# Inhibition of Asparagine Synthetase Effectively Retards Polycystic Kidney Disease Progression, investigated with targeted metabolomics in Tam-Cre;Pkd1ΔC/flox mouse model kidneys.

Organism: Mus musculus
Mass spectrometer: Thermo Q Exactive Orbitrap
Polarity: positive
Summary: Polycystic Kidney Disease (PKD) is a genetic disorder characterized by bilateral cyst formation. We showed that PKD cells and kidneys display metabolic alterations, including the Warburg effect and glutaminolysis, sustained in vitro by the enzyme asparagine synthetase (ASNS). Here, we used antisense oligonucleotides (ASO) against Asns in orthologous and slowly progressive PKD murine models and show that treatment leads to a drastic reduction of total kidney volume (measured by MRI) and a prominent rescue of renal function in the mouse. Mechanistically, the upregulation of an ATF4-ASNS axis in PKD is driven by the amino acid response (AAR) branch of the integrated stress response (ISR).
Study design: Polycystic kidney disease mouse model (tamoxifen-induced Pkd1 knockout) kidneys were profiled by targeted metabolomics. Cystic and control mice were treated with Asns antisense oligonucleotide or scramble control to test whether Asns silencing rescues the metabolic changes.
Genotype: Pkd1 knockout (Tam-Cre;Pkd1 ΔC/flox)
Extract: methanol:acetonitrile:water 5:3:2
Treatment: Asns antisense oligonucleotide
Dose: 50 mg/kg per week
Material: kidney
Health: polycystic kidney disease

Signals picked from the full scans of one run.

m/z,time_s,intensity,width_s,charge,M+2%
110.522,220,9.1e4,2,-,-
118.528,220,4.9e4,6,-,-
358.277,220,1.1e5,3,-,-
175.098,221,1.3e5,2,-,-
133.064,221,5.0e4,4,-,-
787.545,221,4.7e4,4,-,-
128.118,222,1.3e6,2,-,-
126.103,222,1.1e6,6,-,-
136.087,222,4.1e5,8,-,-
100.063,222,2.8e5,1,-,-
131.082,222,2.8e5,1,-,-
120.056,222,1.6e5,5,-,-
192.124,222,1.6e5,6,-,-
125.107,222,1.5e5,6,-,-
117.066,222,1.2e5,4,-,-
196.156,222,9.5e4,6,-,-
139.098,222,8.5e4,4,-,-
143.082,222,5.6e4,5,-,-
124.063,222,5.0e4,5,-,-
110.071,222,1.4e6,6,-,-
97.076,222,1.2e6,8,-,-
163.098,222,1.0e6,7,1,-
123.079,222,1.0e6,6,1,-
179.093,222,6.6e5,4,1,-
122.071,222,6.4e5,9,-,-
151.098,222,4.5e5,6,-,-
149.082,222,4.0e5,6,1,-
166.097,222,3.7e5,6,1,-
176.106,222,3.5e5,5,-,-
202.109,222,2.7e5,1,-,-
167.093,222,2.3e5,5,-,-
82.053,222,1.8e5,8,-,-
135.079,222,1.8e5,3,-,-
177.113,222,1.8e5,15,-,-
190.109,222,1.5e5,6,-,-
175.098,222,1.5e5,2,-,-
154.097,222,1.2e5,5,-,-
149.095,222,1.1e5,4,-,-
137.082,222,1.1e5,6,-,-
181.108,222,7.6e4,6,-,-
